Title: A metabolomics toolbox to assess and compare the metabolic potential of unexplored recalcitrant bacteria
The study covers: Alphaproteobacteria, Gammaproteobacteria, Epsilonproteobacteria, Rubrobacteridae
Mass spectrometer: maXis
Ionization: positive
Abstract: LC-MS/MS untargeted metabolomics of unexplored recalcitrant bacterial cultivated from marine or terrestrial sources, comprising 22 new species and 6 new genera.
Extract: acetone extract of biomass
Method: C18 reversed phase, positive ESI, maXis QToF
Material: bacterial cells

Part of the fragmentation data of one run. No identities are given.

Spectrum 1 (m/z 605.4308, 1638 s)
mzs: [90.9769, 129.9877, 226.9517, 265.9630, 266.9671, 401.9364, 605.4316]
intensities: [15, 13, 25, 60, 4, 4, 100]

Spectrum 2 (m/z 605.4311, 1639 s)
mzs: [85.9977, 90.9769, 129.9881, 197.9747, 226.9514, 265.9626, 401.9367, 605.4306]
intensities: [7, 16, 14, 4, 31, 55, 7, 100]

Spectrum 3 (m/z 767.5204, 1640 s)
mzs: [90.9767, 226.9510, 362.9276, 727.4810, 728.4847, 767.5207]
intensities: [5, 7, 5, 19, 6, 100]

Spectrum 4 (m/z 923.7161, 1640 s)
mzs: [129.9883, 923.7165]
intensities: [4, 100]

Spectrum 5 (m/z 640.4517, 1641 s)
mzs: [265.9637, 605.4291, 605.9323, 640.4524]
intensities: [4, 5, 4, 100]

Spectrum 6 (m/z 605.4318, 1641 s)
mzs: [85.9979, 90.9770, 129.9875, 226.9518, 265.9630, 266.9665, 333.9493, 605.4307]
intensities: [5, 11, 13, 18, 44, 3, 2, 100]

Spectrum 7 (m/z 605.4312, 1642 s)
mzs: [90.9773, 129.9882, 226.9523, 265.9635, 605.4314]
intensities: [1, 1, 3, 3, 100]

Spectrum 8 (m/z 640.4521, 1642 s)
mzs: [90.9771, 158.9643, 226.9515, 242.9258, 362.9256, 430.9142, 605.4315, 605.9345, 606.4344, 640.4523]
intensities: [10, 3, 14, 5, 3, 3, 13, 9, 4, 100]

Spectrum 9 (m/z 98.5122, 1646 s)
mzs: [55.9343, 57.9347, 72.9370, 77.9987, 78.9989, 81.9374, 82.9966, 86.0065, 87.0040, 88.0044, 89.0020, 90.9479, 96.0098, 97.0098]
intensities: [7, 13, 40, 35, 15, 19, 14, 7, 100, 28, 9, 6, 21, 26]

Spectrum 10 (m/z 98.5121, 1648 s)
mzs: [55.9344, 57.9349, 72.9371, 74.9374, 77.9986, 78.9993, 81.9376, 82.9970, 87.0041, 88.0042, 89.0024, 90.9481, 96.0094, 97.0099]
intensities: [9, 8, 45, 4, 32, 8, 18, 6, 100, 22, 7, 6, 24, 17]

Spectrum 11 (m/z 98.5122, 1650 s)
mzs: [55.9342, 68.9932, 72.9370, 77.9986, 78.9990, 81.9374, 82.9966, 86.0062, 87.0040, 88.0043, 89.0020, 90.9479, 96.0094, 97.0095]
intensities: [4, 4, 29, 33, 6, 12, 10, 6, 100, 12, 5, 4, 23, 13]

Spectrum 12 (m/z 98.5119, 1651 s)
mzs: [55.9341, 57.9346, 68.9932, 72.9370, 77.9986, 78.9992, 81.9372, 82.9965, 86.0063, 87.0038, 88.0044, 89.0012, 96.0095, 97.0096]
intensities: [4, 3, 4, 30, 34, 5, 12, 12, 5, 100, 13, 3, 26, 10]

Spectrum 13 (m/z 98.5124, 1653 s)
mzs: [55.9342, 57.9348, 68.9935, 72.9369, 77.9986, 78.9987, 81.9371, 82.9964, 86.0064, 87.0039, 88.0041, 89.0023, 96.0096, 97.0091]
intensities: [4, 2, 3, 25, 33, 5, 10, 13, 5, 100, 12, 3, 22, 8]

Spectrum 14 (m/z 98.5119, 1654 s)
mzs: [55.9344, 68.9935, 72.9369, 77.9985, 78.9986, 81.9375, 82.9965, 86.0061, 87.0040, 88.0044, 89.0021, 90.9476, 96.0091, 97.0099]
intensities: [5, 2, 28, 36, 5, 14, 14, 6, 100, 10, 3, 4, 31, 6]

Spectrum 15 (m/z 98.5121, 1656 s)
mzs: [55.9342, 57.9345, 72.9370, 77.9986, 81.9373, 82.9966, 86.0063, 87.0041, 88.0040, 90.9473, 96.0095, 97.0096]
intensities: [11, 3, 42, 28, 13, 6, 5, 100, 7, 4, 22, 6]

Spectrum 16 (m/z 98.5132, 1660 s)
mzs: [55.9342, 57.9348, 68.9939, 70.9419, 72.9371, 77.9987, 81.9375, 82.9966, 86.0062, 87.0041, 88.0045, 90.9479, 96.0096, 97.0103]
intensities: [9, 4, 4, 4, 57, 35, 22, 16, 7, 100, 7, 5, 26, 8]

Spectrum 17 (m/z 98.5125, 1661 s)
mzs: [55.9345, 57.9349, 68.9937, 72.9372, 77.9988, 81.9374, 82.9965, 86.0061, 87.0040, 88.0045, 96.0096, 97.0096]
intensities: [7, 3, 3, 39, 27, 20, 10, 5, 100, 4, 25, 7]

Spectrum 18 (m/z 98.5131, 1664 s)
mzs: [55.9342, 68.9935, 72.9371, 77.9987, 78.9988, 81.9376, 82.9964, 86.0067, 87.0041, 88.0044, 89.0025, 90.9477, 96.0097, 97.0099]
intensities: [4, 4, 26, 31, 3, 14, 11, 5, 100, 7, 2, 2, 21, 5]

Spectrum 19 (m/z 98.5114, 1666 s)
mzs: [55.9343, 72.9371, 77.9987, 81.9372, 82.9966, 86.0071, 87.0041, 88.0044, 90.9483, 96.0098, 97.0097]
intensities: [11, 41, 31, 16, 10, 3, 100, 6, 4, 23, 5]

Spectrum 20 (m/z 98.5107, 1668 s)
mzs: [55.9343, 68.9931, 72.9371, 77.9988, 81.9374, 82.9966, 86.0063, 87.0041, 88.0047, 96.0095, 96.9995, 97.0100]
intensities: [9, 5, 43, 26, 22, 13, 7, 100, 5, 24, 3, 7]

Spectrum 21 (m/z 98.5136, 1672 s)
mzs: [55.9343, 72.9373, 77.9986, 81.9373, 82.9968, 86.0061, 87.0042, 88.0039, 90.9477, 96.0095, 97.0095]
intensities: [8, 41, 28, 18, 14, 4, 100, 5, 6, 30, 4]

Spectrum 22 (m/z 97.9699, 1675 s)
mzs: [55.9343, 72.9372, 77.9988, 81.9374, 82.9966, 86.0069, 87.0042, 88.0047, 96.0098]
intensities: [8, 35, 33, 19, 8, 5, 100, 4, 27]

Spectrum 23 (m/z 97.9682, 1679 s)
mzs: [55.9344, 68.9933, 72.9370, 77.9989, 78.9992, 81.9373, 82.9967, 86.0061, 87.0042, 88.0043, 90.9473, 96.0095]
intensities: [6, 3, 30, 30, 3, 12, 8, 5, 100, 5, 4, 22]
